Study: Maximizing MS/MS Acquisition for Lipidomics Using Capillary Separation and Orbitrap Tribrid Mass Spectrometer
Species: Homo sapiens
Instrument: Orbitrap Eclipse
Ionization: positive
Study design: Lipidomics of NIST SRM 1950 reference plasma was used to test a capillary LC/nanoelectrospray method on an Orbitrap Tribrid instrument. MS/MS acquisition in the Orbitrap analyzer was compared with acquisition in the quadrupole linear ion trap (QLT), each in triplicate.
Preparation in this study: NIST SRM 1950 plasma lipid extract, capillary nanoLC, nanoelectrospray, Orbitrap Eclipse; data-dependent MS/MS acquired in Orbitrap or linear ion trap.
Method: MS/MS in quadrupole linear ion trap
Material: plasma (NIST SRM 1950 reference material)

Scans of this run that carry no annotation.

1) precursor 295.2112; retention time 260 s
57.0170 5
72.9481 23
91.0311 23
123.1120 2
221.0870 3
225.0031 100
226.9780 15
228.9791 2
277.2070 2

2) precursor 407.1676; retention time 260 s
99.0911 64
122.9820 100
135.0611 49
223.2030 50
229.2580 67
246.2101 59
256.7631 71
286.8670 50
335.1320 75
389.2001 58

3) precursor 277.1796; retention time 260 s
57.0170 49
57.9380 36
59.9380 100
163.8761 29
168.1130 25
184.1941 31
216.0960 33
219.1681 24
222.0330 27
258.2241 22

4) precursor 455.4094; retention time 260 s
71.0790 68
82.9820 37
159.1300 38
203.0971 76
230.8810 65
231.2510 100
257.2350 41
296.9850 39
314.9880 37
437.1290 40

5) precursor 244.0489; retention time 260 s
54.9571 89
57.0090 11
73.0260 24
83.0250 100
84.9161 69
102.0630 19
102.9771 19
159.9250 27
215.9500 10
226.1530 24

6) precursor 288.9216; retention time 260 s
90.9510 100
99.0450 27
109.0971 9
120.9580 7
125.0390 9
147.0311 7
148.0561 10
162.8871 8
229.2140 9
271.1480 15

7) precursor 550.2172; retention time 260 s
220.9940 84
222.0670 43
223.0700 66
225.0401 36
226.9760 36
239.1220 100
240.1260 89
240.9330 61
242.0701 32
371.9150 32

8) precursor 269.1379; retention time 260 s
54.9220 52
57.0401 40
58.9491 10
69.0560 8
71.0880 20
83.0520 11
99.0780 100
100.0691 60
123.0770 9
158.0630 28

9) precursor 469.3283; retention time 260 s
86.0330 62
86.9731 35
123.0220 41
167.9550 100
184.0760 42
196.0060 42
202.8921 32
229.0200 36
302.3700 35
451.0710 42

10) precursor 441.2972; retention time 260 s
99.0760 100
102.0150 5
127.0361 4
140.1560 5
153.0420 5
180.9960 11
203.1520 5
315.1421 5
352.1090 44
441.2961 85

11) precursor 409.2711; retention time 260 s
56.9931 19
83.0880 21
101.0380 34
163.2131 16
166.8210 10
228.8970 100
246.8680 11
271.0641 46
311.1871 10
390.9680 15

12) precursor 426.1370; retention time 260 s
57.0251 9
70.9960 14
81.0880 4
121.1100 10
139.1261 31
149.0650 3
157.0530 2
167.1460 3
185.1640 30
203.1351 100

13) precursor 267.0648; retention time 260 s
56.9720 27
84.9230 100
95.0520 37
97.0340 25
98.9800 35
109.1200 29
137.1110 21
225.9641 29
243.9740 78
249.0320 36

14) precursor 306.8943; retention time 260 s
58.9250 14
85.0310 13
90.9490 82
121.0200 100
123.1501 34
191.1980 13
212.9821 86
233.2051 14
261.1011 11
289.1740 14

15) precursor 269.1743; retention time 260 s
54.9211 33
57.0400 12
68.9370 6
71.0500 5
81.0070 9
83.0250 6
85.0261 4
99.0240 100
111.0561 4
123.0370 4

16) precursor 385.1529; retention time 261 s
71.0091 12
91.0500 9
101.0450 13
111.1401 9
129.0351 42
147.0100 100
227.0260 13
228.1440 9
285.0500 9
354.9151 10

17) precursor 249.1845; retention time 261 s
59.0350 41
80.9891 82
84.0611 42
100.9430 50
102.1060 31
105.0801 28
118.9461 46
144.8851 62
204.0591 41
232.1490 100

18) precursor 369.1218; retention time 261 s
73.0311 93
91.0280 60
101.0051 49
110.9800 73
129.0960 79
130.0741 30
147.0660 47
285.9791 100
301.9480 28
356.1530 46

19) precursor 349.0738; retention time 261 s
56.9950 19
99.1250 15
118.9511 11
120.9751 12
147.0831 100
149.0711 27
210.8221 10
228.7790 24
229.0910 19
331.3360 9

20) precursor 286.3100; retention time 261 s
56.9870 100
69.0340 34
70.9201 26
84.9761 47
86.0471 50
99.1300 25
110.9890 37
144.1190 28
218.8910 40
226.2440 27

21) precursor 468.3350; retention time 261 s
87.0221 22
111.9711 10
142.1240 100
182.9561 9
209.0171 11
241.2191 10
243.7450 12
375.0991 13
412.2480 23
432.2340 12

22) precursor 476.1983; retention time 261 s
167.0110 54
224.0400 49
226.9870 65
239.1120 49
240.2820 100
241.1230 49
242.1460 61
296.0080 53
301.0930 58
372.1840 71

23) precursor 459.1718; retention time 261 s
72.9800 47
149.0840 38
150.0600 46
167.0011 58
221.1390 60
224.9590 75
225.9431 44
239.1070 66
240.0240 75
300.0331 100

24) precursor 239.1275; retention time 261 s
56.9560 28
58.9730 11
72.9760 24
85.0471 13
89.1050 35
91.0130 55
95.0010 14
105.0140 36
123.0640 16
221.0920 100

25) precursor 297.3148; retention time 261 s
54.8990 65
56.9520 22
73.0311 26
81.0320 32
91.0340 23
97.0400 20
225.0161 32
226.0230 24
226.9700 100
283.1310 23

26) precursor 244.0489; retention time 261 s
54.9580 56
83.0061 47
84.0580 49
99.0300 53
144.9220 56
160.9621 47
163.0220 63
204.0450 87
217.0060 52
222.0260 100

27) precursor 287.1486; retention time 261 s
68.9930 38
73.0220 12
99.0130 100
111.0681 38
124.9630 12
161.0011 11
161.9330 24
213.2320 11
217.9360 15
269.0080 22

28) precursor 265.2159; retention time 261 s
56.8950 63
80.9861 41
99.1020 31
102.0850 100
123.0560 50
145.0160 88
149.0910 40
177.0070 44
193.2150 33
202.1310 37

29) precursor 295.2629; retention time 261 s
56.9320 6
72.9900 20
90.9850 24
123.1360 3
133.0320 2
221.1500 2
225.0540 100
227.0531 19

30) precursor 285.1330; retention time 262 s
84.9170 44
88.0840 70
99.0340 95
141.9880 100
143.0470 90
144.0260 87
159.9590 69
215.9041 45
243.8970 56
268.9810 51

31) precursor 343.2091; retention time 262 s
73.0190 56
91.0600 70
99.0490 24
101.0720 27
105.0310 33
115.0880 24
143.0201 22
163.1100 70
202.0921 60
219.9801 100

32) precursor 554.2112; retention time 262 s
221.0110 32
223.1260 41
227.0301 58
239.1130 30
240.9830 52
296.9800 27
298.9870 30
355.0160 100
371.2230 30
413.1931 34

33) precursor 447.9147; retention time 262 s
91.0480 45
98.9870 97
148.9040 21
150.0190 26
209.0601 34
227.0301 26
320.9500 34
359.1990 26
360.1110 31
361.9980 100

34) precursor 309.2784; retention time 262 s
57.0090 14
58.9530 100
81.0860 4
95.0730 4
102.0581 3
117.1601 11
123.1390 7
175.0411 5
273.3340 4
291.1940 5

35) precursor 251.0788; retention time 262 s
57.0180 8
58.9851 100
95.0000 13
98.9140 28
117.0240 5
148.9880 21
153.0540 7
174.8660 6
228.0910 9
233.1070 15

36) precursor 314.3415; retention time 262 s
54.9411 77
57.0171 5
81.0390 46
91.0201 100
92.0640 61
99.0701 12
148.9510 40
149.9230 29
225.0510 91
225.9310 5

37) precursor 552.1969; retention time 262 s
221.0300 86
223.1241 69
224.9290 58
226.9510 48
239.1100 100
240.0020 74
241.0320 98
297.0910 47
301.0161 60
371.1660 61

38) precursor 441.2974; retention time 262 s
99.0440 100
102.1090 68
123.1050 63
202.0880 24
216.1610 84
217.0961 21
285.1410 66
335.1331 64
353.0320 36
392.1890 29

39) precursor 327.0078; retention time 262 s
73.0040 8
99.0370 42
183.9811 10
202.2080 13
216.0680 10
221.0970 100
225.1610 39
233.9320 16
238.9740 95
243.2000 13

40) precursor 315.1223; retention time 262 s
54.9400 84
81.0500 81
90.9510 93
92.0020 48
123.1390 73
139.1091 91
149.0441 80
202.1440 51
203.1451 100
226.0681 84

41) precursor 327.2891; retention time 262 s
57.0200 9
67.0610 8
94.9481 8
98.9990 100
152.9740 16
174.9920 17
215.0710 6
229.0791 6
233.0121 31
251.0140 14

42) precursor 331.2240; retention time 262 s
72.9760 9
90.9430 8
91.9530 6
99.0021 100
107.9650 21
123.1611 5
149.0390 7
229.0040 13
270.9850 14
313.2180 8

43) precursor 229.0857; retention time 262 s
54.9111 16
69.0960 27
83.0780 6
95.0710 7
97.0800 5
100.0691 100
108.0450 18
109.0230 5
115.1100 10
150.9751 5

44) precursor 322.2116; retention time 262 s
56.9510 31
61.9960 27
89.0290 29
98.9261 65
101.9871 41
121.0261 40
123.1540 65
143.0320 27
216.2480 28
304.1060 100

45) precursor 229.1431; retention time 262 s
68.9681 29
88.8830 100
101.0790 66
106.9500 18
108.0470 28
109.0180 35
115.9681 20
186.1440 22
202.0390 43
212.0081 38

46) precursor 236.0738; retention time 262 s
56.9051 48
57.9750 14
58.9711 8
77.0860 13
94.9910 64
105.1210 7
140.9870 64
179.1490 10
180.1470 31
219.0591 100

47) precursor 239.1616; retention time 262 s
57.0360 28
73.0630 26
89.0551 37
91.0191 81
95.0140 16
105.0500 32
123.0450 27
136.9920 14
163.0480 14
221.0570 100

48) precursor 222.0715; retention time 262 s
58.0330 7
72.9670 100
74.0540 56
87.0590 12
91.0671 97
92.0711 60
94.9951 10
95.9971 9
140.0701 8
204.0430 90

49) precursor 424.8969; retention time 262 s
90.9441 85
99.0831 16
123.0000 9
213.2351 10
220.9720 100
288.9641 59
299.0771 13
357.1410 7
375.0441 7
384.8761 18

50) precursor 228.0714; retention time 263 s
54.9861 100
55.9500 50
56.9660 13
59.9870 24
73.0200 17
84.9570 12
86.8920 7
95.0421 12
109.1130 10
200.0700 24

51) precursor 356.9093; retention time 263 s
73.0551 55
75.0391 9
91.0200 100
92.0700 11
220.8871 72
270.9310 12
284.9970 26
286.9131 46
287.3321 19
339.1171 12

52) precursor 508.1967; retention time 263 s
169.1331 14
226.0270 33
243.9210 100
261.9201 13
359.3160 16
367.0840 33
385.3500 12
421.9980 13
473.1541 11
490.1170 18

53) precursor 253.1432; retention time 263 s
56.9961 43
81.0490 27
95.0421 28
99.0270 63
109.0970 20
123.0810 38
141.1001 50
179.1290 26
197.0981 100
228.9481 30

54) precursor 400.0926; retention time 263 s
56.9500 59
70.9640 66
82.9721 50
85.0840 44
101.0381 49
128.8841 78
198.9440 43
214.8830 55
241.0800 52
259.0300 100

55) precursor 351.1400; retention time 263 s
56.9330 21
90.9160 21
101.1201 76
136.9581 9
148.1741 10
210.0390 9
220.9111 16
227.8560 100
228.1800 72
282.7540 9

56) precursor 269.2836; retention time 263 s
54.8910 29
56.9930 11
69.0770 6
71.0200 4
80.9711 4
83.1040 5
95.0140 3
97.0540 4
98.9761 100
111.0430 3

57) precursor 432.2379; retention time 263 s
56.9720 31
68.9311 12
70.9201 33
85.1050 45
99.0180 100
119.0310 95
120.0301 57
149.0301 37
210.7911 17
415.0410 18

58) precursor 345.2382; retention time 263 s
90.9601 8
101.9810 54
111.0920 10
169.0731 13
184.1731 11
204.0021 20
222.0381 100
226.9820 8
245.0740 11
327.2101 9

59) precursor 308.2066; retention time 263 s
56.9200 86
58.9580 100
68.9720 24
72.9560 35
89.0290 27
115.0020 27
117.0591 32
129.1090 37
164.0640 25
166.0260 28

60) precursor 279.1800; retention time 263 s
56.9900 53
73.0700 43
83.0501 34
91.0120 38
95.0380 34
109.0420 51
123.0720 31
150.9710 49
265.0561 56
266.9600 100
